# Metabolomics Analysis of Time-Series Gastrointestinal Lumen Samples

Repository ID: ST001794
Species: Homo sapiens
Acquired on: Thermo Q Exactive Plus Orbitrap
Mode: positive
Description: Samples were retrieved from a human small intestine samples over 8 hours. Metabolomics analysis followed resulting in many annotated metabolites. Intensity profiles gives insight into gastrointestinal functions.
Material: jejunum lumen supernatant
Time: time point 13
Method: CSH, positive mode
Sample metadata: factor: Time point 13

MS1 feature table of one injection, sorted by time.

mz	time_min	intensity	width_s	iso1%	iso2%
237.1860	0.76	5.5e5	2	-	-
374.2917	0.76	4.6e5	2	-	-
272.2595	0.76	4.6e5	2	-	-
367.3336	0.76	4.4e5	2	-	-
578.3929	0.76	4.3e5	1	-	-
392.2799	0.76	4.3e5	3	-	-
236.1686	0.76	3.9e5	3	-	-
436.3074	0.76	3.3e5	3	-	-
277.2173	0.76	3.2e5	1	-	-
341.2340	0.76	3.1e5	2	-	-
285.1860	0.76	3.0e5	3	-	-
293.2122	0.76	2.9e5	2	-	-
515.3238	0.76	2.6e5	2	-	-
346.2601	0.76	2.5e5	2	-	-
296.2598	0.76	2.5e5	4	-	-
282.2442	0.76	2.3e5	3	-	-
311.2231	0.76	2.3e5	4	-	-
400.3071	0.76	2.1e5	1	-	-
361.2866	0.76	2.1e5	2	-	-
380.2807	0.76	2.0e5	2	-	-
522.2844	0.76	1.9e5	1	-	-
219.1752	0.76	1.8e5	3	-	-
320.2594	0.76	1.7e5	3	-	-
307.2279	0.76	1.6e5	3	-	-
195.1387	0.76	1.5e5	2	-	-
123.0809	0.76	1.4e5	2	-	-
270.2439	0.76	1.4e5	2	-	-
282.2803	0.76	1.3e5	3	-	-
362.2697	0.76	1.2e5	3	-	-
191.1802	0.76	8.8e5	1	-	-
376.3073	0.76	8.1e5	2	-	-
298.2752	0.76	7.3e5	2	-	-
509.2897	0.76	4.9e5	2	-	-
316.2860	0.76	4.7e5	2	-	-
280.2647	0.76	4.4e5	2	-	-
761.3307	0.76	2.7e5	2	-	-
302.1416	0.76	2.7e5	2	-	-
343.3331	0.76	2.4e5	2	-	-
540.3086	0.76	2.1e5	3	-	-
258.0986	0.76	1.8e5	25	-	-
767.3469	0.76	1.6e5	2	-	-
196.1803	0.76	1.6e5	9	-	-
135.1021	0.77	5.8e5	3	-	-
214.1471	0.77	4.9e5	4	9	-
350.2555	0.77	3.3e5	4	-	-
302.3067	0.77	1.4e5	3	-	-
178.1234	0.78	1.3e5	26	-	-
135.1021	0.79	5.5e5	3	-	-
288.9233	0.79	4.3e5	15	-	-
278.8944	0.79	1.5e5	8	-	-
214.0360	0.80	4.0e5	4	-	-
214.1507	0.80	3.5e5	2	-	-
273.1711	0.80	2.0e5	6	-	-
356.9108	0.80	1.7e5	15	-	-
220.9353	0.81	2.9e5	16	-	-
139.1235	0.82	5.3e5	5	-	-
226.9521	0.82	1.8e5	15	-	-
196.1621	0.82	1.3e5	16	-	-
479.2983	0.82	3.7e5	3	15	-
142.0044	0.82	2.4e5	7	-	-
500.2770	0.82	1.6e5	3	-	-
196.1599	0.83	1.4e5	16	-	-
318.2290	0.83	1.3e5	6	-	-
412.3075	0.84	5.8e5	4	-	-
214.1502	0.84	4.0e5	3	-	-
214.0670	0.85	1.3e5	5	-	-
332.2810	0.86	1.2e5	4	-	-
353.2702	0.87	6.9e5	4	19	-
360.3125	0.87	1.7e5	4	-	-
438.3234	0.88	1.8e5	4	30	-
416.3175	0.88	1.4e5	4	-	-
298.2753	0.89	3.2e5	5	22	-
214.0311	0.90	3.9e5	3	-	-
330.2653	0.90	1.8e5	5	-	-
270.3166	0.90	1.2e5	5	-	-
214.9578	0.90	1.2e5	5	-	-
327.0795	0.91	2.0e5	4	-	-
307.2281	0.92	3.7e5	6	30	-
372.1374	0.92	1.4e5	4	-	-
325.2387	0.92	8.4e5	6	20	-
396.3124	0.93	8.2e5	5	22	-
414.3231	0.93	2.8e5	7	22	-
142.0043	0.93	2.6e5	6	-	-
468.3106	0.94	7.2e5	4	24	6
858.4734	0.94	2.0e5	6	57	-
540.3084	0.94	1.9e5	6	31	-
214.0679	0.94	1.4e5	5	-	-
421.2923	0.94	1.3e5	4	-	-
476.2791	0.95	1.4e5	5	36	-
198.1968	0.95	1.2e5	15	-	-
135.1021	0.95	6.3e5	6	-	-
198.1774	0.95	2.2e5	10	-	-
448.3289	0.95	1.8e5	5	-	-
334.2755	0.95	1.4e5	5	20	-
356.2808	0.96	1.7e5	5	14	-
509.2896	0.97	3.8e5	4	26	-
491.2793	0.97	1.9e5	3	-	-
670.4041	0.97	1.8e5	6	36	-
219.1963	0.98	3.5e5	4	14	-
236.2229	0.98	2.2e5	4	-	-
124.0874	0.98	1.4e5	18	-	-
293.2124	0.98	1.4e5	6	-	-
802.4012	0.98	1.2e5	5	49	-
188.0554	0.99	1.6e5	24	-	-
371.1644	0.99	1.3e5	4	-	-
316.2860	1.00	2.2e5	9	-	-
214.1131	1.00	1.2e5	5	-	-
555.2954	1.01	2.6e5	4	-	-
384.3124	1.01	2.0e5	6	-	-
200.2017	1.01	1.9e5	3	-	-
167.0135	1.01	1.3e5	6	-	-
573.3063	1.02	2.2e5	5	30	-
426.3442	1.02	1.9e5	3	-	-
460.2714	1.02	1.5e5	16	-	-
408.3964	1.02	4.8e5	6	33	-
470.3707	1.02	1.5e5	3	-	-
125.1078	1.02	1.2e5	16	-	-
514.3970	1.02	1.2e5	3	-	-
135.1021	1.03	6.3e5	9	-	-
280.2647	1.03	2.5e5	10	-	-
382.3177	1.03	1.5e5	4	-	-
512.3373	1.03	1.3e5	3	-	-
516.3085	1.03	1.2e5	6	-	-
763.3460	1.04	6.2e5	6	33	-
316.2000	1.04	1.7e5	2	-	-
462.3437	1.04	1.4e5	4	-	-
360.2547	1.04	1.3e5	3	-	-
315.1967	1.05	4.4e5	3	-	-
308.2958	1.05	4.4e5	4	15	-
727.3713	1.05	2.4e5	5	-	-
214.1095	1.05	2.1e5	29	-	-
780.5128	1.05	2.1e5	5	-	-
329.3174	1.05	1.7e5	3	-	-
369.3492	1.05	1.5e5	2	-	-
175.3403	1.06	6.0e5	5	-	-
174.3524	1.06	5.1e5	4	-	-
480.3546	1.06	5.1e5	3	-	-
518.3440	1.06	4.6e5	4	-	-
175.3452	1.06	4.1e5	5	-	-
723.4290	1.06	4.1e5	4	-	-
490.3545	1.06	3.8e5	3	-	-
534.3656	1.06	3.8e5	3	-	-
358.2963	1.06	3.8e5	4	-	-
696.7562	1.06	3.7e5	5	30	-
386.3280	1.06	3.4e5	4	-	-
710.4352	1.06	3.2e5	2	-	-
546.3483	1.06	3.0e5	4	-	-
698.3680	1.06	2.7e5	5	61	-
722.4151	1.06	2.4e5	4	-	-
175.5913	1.06	2.2e5	5	-	-
250.2538	1.06	2.1e5	3	-	-
313.2748	1.06	2.1e5	4	-	-
766.4981	1.06	2.1e5	4	-	-
196.1810	1.06	1.7e5	17	-	-
175.5958	1.06	1.4e5	5	-	-
174.6034	1.06	1.4e5	3	-	-
238.2539	1.06	4.5e5	4	-	-
784.4345	1.06	3.9e5	3	38	-
236.1685	1.07	6.1e5	7	-	-
267.1732	1.07	4.5e5	4	-	-
388.2133	1.07	3.7e5	4	-	-
163.0759	1.07	3.5e5	4	-	-
174.3572	1.07	3.5e5	4	-	-
281.2487	1.07	1.9e5	3	-	-
500.3316	1.08	7.3e5	4	12	-
491.3265	1.08	4.1e5	3	-	-
800.5920	1.08	3.9e5	3	-	-
198.1775	1.08	2.9e5	13	-	-
1037.5600	1.08	2.7e5	4	83	-
343.1554	1.08	2.5e5	3	-	-
296.2597	1.08	2.4e5	8	-	-
425.2915	1.08	1.7e5	4	-	-
175.1488	1.08	1.5e5	3	-	-
353.2700	1.08	8.2e5	4	24	-
367.3331	1.08	6.6e5	4	26	-
214.1466	1.08	5.0e5	27	-	-
130.0859	1.08	2.8e5	3	-	-
702.4730	1.08	2.3e5	4	-	-
560.3818	1.09	8.5e5	4	40	-
130.0828	1.09	3.7e5	3	-	-
298.2752	1.09	2.8e5	7	-	-
184.0745	1.09	1.4e5	2	-	-
316.2859	1.10	2.2e5	4	-	-
304.1817	1.10	1.9e5	2	-	-
640.3479	1.11	6.2e5	4	25	-
396.3121	1.11	3.8e5	6	33	-
1220.7077	1.11	3.8e5	2	-	-
543.3273	1.11	2.7e5	2	-	-
285.1628	1.11	2.0e5	3	-	-
770.3660	1.11	1.2e5	6	-	-
149.0239	1.12	6.5e5	2	-	-
330.2205	1.12	1.6e5	3	-	-
288.9233	1.13	1.5e5	3	-	-
335.1267	1.14	2.6e5	3	-	-
331.1680	1.14	1.9e5	2	-	-
141.1391	1.14	1.3e5	6	-	-
414.2650	1.14	1.2e5	2	-	-
400.2498	1.14	1.2e5	2	-	-
214.1021	1.15	7.5e5	20	-	-
328.2858	1.15	7.3e5	4	23	-
259.1486	1.15	5.8e5	49	15	-
279.2331	1.15	4.9e5	5	18	-
187.0624	1.15	2.8e5	47	-	-
507.2716	1.15	2.4e5	3	-	-
376.2261	1.15	2.4e5	3	-	-
785.3278	1.15	2.3e5	5	-	-
689.3747	1.15	1.8e5	3	-	-
258.0985	1.15	1.6e5	5	-	-
180.1026	1.15	1.2e5	6	-	-
725.4542	1.15	5.9e5	4	22	-
769.3627	1.15	3.2e5	5	-	-
313.2750	1.15	3.0e5	4	-	-
436.3436	1.15	2.1e5	5	-	-
1379.7598	1.16	3.7e5	3	-	-
449.2680	1.16	2.1e5	4	-	-
684.4190	1.16	2.1e5	4	-	-
146.9809	1.16	1.4e5	6	-	-
228.1058	1.16	1.3e5	5	-	-
214.0335	1.17	5.0e5	19	-	-
374.3276	1.17	4.0e5	3	-	-
214.0713	1.17	1.7e5	14	-	-
242.2851	1.17	1.7e5	2	-	-
138.0919	1.17	1.3e5	5	-	-
214.0809	1.18	7.8e5	6	-	-
570.3574	1.18	3.6e5	3	-	-
142.0044	1.18	3.0e5	16	-	-
778.4019	1.18	2.4e5	4	-	-
341.2893	1.18	1.8e5	2	-	-
508.3421	1.18	1.4e5	2	-	-
130.3336	1.18	7.2e5	3	-	-
130.3367	1.18	5.5e5	3	-	-
434.2679	1.18	4.0e5	4	-	-
564.3794	1.18	2.7e5	3	-	-
578.3957	1.18	2.3e5	4	-	-
184.0742	1.18	2.2e5	2	-	-
521.5664	1.18	2.2e5	3	-	-
517.0804	1.18	2.0e5	3	-	-
538.4592	1.18	1.9e5	5	-	-
523.6333	1.18	1.9e5	4	-	-
546.3374	1.18	1.6e5	3	-	-
135.6318	1.18	1.5e5	2	-	-
520.1302	1.19	6.1e5	3	-	-
502.3297	1.19	4.5e5	2	-	-
277.2172	1.19	4.0e5	7	-	-
214.1501	1.19	3.9e5	5	-	-
604.2938	1.19	3.2e5	4	22	-
801.9915	1.19	3.1e5	2	66	-
539.3153	1.19	2.2e5	3	42	-
135.5784	1.19	1.7e5	4	-	-
214.1130	1.19	1.6e5	6	-	-
340.2857	1.20	4.5e5	8	-	-
503.3344	1.20	2.8e5	2	-	-
386.3281	1.20	2.4e5	3	-	-
678.3001	1.20	1.9e5	2	-	-
214.0361	1.21	3.4e5	4	-	-
610.3123	1.21	6.6e5	4	29	-
139.1235	1.21	5.7e5	36	-	-
500.2772	1.21	4.7e5	2	17	-
502.3761	1.21	2.6e5	3	-	-
458.3499	1.21	1.8e5	5	-	-
395.2923	1.21	1.6e5	3	-	-
443.3576	1.21	1.6e5	3	-	-
422.3285	1.21	1.5e5	4	-	-
600.2835	1.21	1.5e5	3	-	-
546.4023	1.21	1.2e5	3	-	-
442.3544	1.22	2.7e5	5	-	-
522.2590	1.22	1.7e5	3	-	-
149.0240	1.23	8.9e5	4	9	-
324.2183	1.23	7.2e5	3	24	-
279.1603	1.23	6.1e5	4	20	-
399.2523	1.23	4.6e5	3	20	-
301.1422	1.23	2.5e5	3	-	-
484.3289	1.23	1.7e5	3	-	-
440.3389	1.23	1.4e5	4	-	-
135.1020	1.24	6.1e5	7	-	-
295.2279	1.25	6.3e5	10	24	-
258.2803	1.25	5.9e5	4	19	-
528.4128	1.25	1.4e5	3	-	-
572.4396	1.25	1.3e5	3	-	-
269.2099	1.26	8.8e5	3	17	-
336.3120	1.26	3.3e5	3	20	-
440.3598	1.26	2.2e5	3	-	-
196.1810	1.26	1.7e5	11	-	-
576.4130	1.26	1.3e5	3	-	-
198.1967	1.26	1.2e5	5	-	-
291.2541	1.27	6.8e5	3	17	-
308.2807	1.27	6.4e5	3	20	-
413.3502	1.27	2.8e5	3	27	-
484.3861	1.27	2.2e5	3	13	-
396.3337	1.27	2.0e5	3	-	-
331.2856	1.28	1.4e5	4	-	-
532.3865	1.28	1.3e5	2	-	-
488.3600	1.28	1.2e5	3	-	-
539.3213	1.29	5.9e5	3	33	-
508.3416	1.29	4.1e5	4	35	-
511.3053	1.29	2.2e5	4	29	-
568.3396	1.29	1.6e5	3	21	-
677.3745	1.29	7.9e5	3	31	11
135.1021	1.29	5.8e5	7	-	-
534.3659	1.29	2.7e5	4	37	-
332.3324	1.29	1.5e5	4	-	-
313.2751	1.29	1.4e5	3	-	-
488.2766	1.30	6.9e5	3	26	-
510.2586	1.30	4.0e5	3	21	-
464.3601	1.30	1.2e5	4	-	-
425.2912	1.30	1.2e5	4	-	-
124.0829	1.31	1.7e5	3	-	-
534.2976	1.31	1.5e5	2	-	-
386.3278	1.31	1.4e5	4	-	-
300.2909	1.32	6.5e5	3	25	-
214.0748	1.32	3.9e5	45	-	-
282.2803	1.32	3.4e5	4	19	-
498.3800	1.32	3.3e5	4	39	-
322.2730	1.32	2.7e5	3	-	-
586.3117	1.32	1.4e5	3	-	-
351.3384	1.32	4.3e5	3	23	-
616.3483	1.34	6.3e5	4	31	-
622.3825	1.34	2.6e5	8	41	-
312.2546	1.34	2.2e5	3	12	-
317.2100	1.34	1.5e5	5	-	-
454.2945	1.35	4.4e5	4	26	-
444.3336	1.36	6.1e5	3	27	-
384.3123	1.36	6.0e5	6	28	-
428.3387	1.36	3.1e5	3	27	-
343.3332	1.36	1.9e5	10	-	-
383.2805	1.36	1.8e5	3	-	-
488.3605	1.36	1.7e5	4	36	-
278.8944	1.36	1.5e5	5	-	-
361.2364	1.36	1.3e5	3	-	-
288.9232	1.36	3.8e5	10	-	-
220.9352	1.36	2.7e5	10	-	-
226.9521	1.36	2.3e5	9	-	-
356.9108	1.36	2.0e5	4	-	-
196.1599	1.36	1.2e5	10	-	-
200.1927	1.38	1.3e5	20	-	-
214.1446	1.39	3.2e5	4	-	-
322.2753	1.39	6.2e5	3	19	-
607.3090	1.39	5.0e5	2	25	-
575.3926	1.39	3.9e5	2	-	-
669.2807	1.39	1.4e5	2	-	-
214.1026	1.40	7.5e5	12	-	-
618.4604	1.40	6.6e5	2	37	-
604.4437	1.40	5.0e5	2	44	-
548.3811	1.40	4.3e5	2	37	-
601.2922	1.40	3.1e5	3	38	-
134.8276	1.40	3.0e5	3	-	-
134.8308	1.40	2.0e5	3	-	-
350.2554	1.40	2.0e5	5	-	-
460.2711	1.40	1.9e5	12	-	-
140.5966	1.40	1.8e5	2	-	-
547.3609	1.40	1.3e5	4	-	-
560.3624	1.40	1.2e5	2	-	-
245.2274	1.41	8.3e5	3	24	-
332.3325	1.41	4.4e5	3	28	-
236.1685	1.41	3.4e5	3	-	-
133.5888	1.41	3.1e5	3	-	-
133.5920	1.41	2.1e5	3	-	-
313.2750	1.41	2.1e5	2	-	-
214.0703	1.41	1.8e5	7	-	-
331.2854	1.42	4.6e5	2	-	-
368.2808	1.42	2.3e5	5	-	-
1060.6637	1.42	2.3e5	2	-	-
719.3633	1.42	1.9e5	4	-	-
167.1549	1.42	1.6e5	13	-	-
726.4669	1.42	6.8e5	4	48	-
1172.7096	1.42	4.2e5	4	-	-
496.1527	1.42	3.8e5	5	-	-
124.3366	1.44	7.9e5	4	-	-
478.3321	1.44	6.2e5	2	-	-
497.3877	1.44	6.2e5	4	-	-
135.1021	1.44	6.1e5	9	-	-
265.2537	1.44	6.0e5	4	18	-
681.4088	1.44	5.2e5	4	70	-
540.3793	1.44	4.3e5	4	44	-
410.2682	1.44	3.4e5	2	-	-
497.1514	1.44	2.6e5	2	-	-
499.3954	1.44	2.5e5	3	-	-
501.3434	1.44	2.4e5	2	-	-
412.3079	1.44	2.3e5	3	-	-
519.3508	1.44	2.1e5	4	-	-
765.9917	1.45	6.2e5	2	79	-
184.0742	1.45	6.0e5	3	-	-
515.3148	1.45	4.6e5	3	-	-
214.0307	1.45	4.4e5	6	-	-
304.1805	1.45	4.2e5	2	-	-
763.4839	1.45	3.3e5	2	-	-
1017.6913	1.45	3.1e5	2	-	-
701.4447	1.45	3.0e5	4	-	-
124.5845	1.45	1.8e5	3	-	-
129.5785	1.45	1.7e5	5	-	-
130.5895	1.45	1.3e5	4	-	-
140.9979	1.45	1.3e5	5	-	-
129.5812	1.45	1.2e5	5	-	-
580.2946	1.46	2.9e5	5	-	-
130.5870	1.46	1.4e5	4	-	-
1224.7367	1.46	1.4e5	3	-	-
586.3119	1.46	7.2e5	4	23	-
1039.6735	1.46	3.8e5	2	-	-
534.2982	1.47	7.9e5	4	29	-
214.1004	1.47	7.6e5	22	-	-
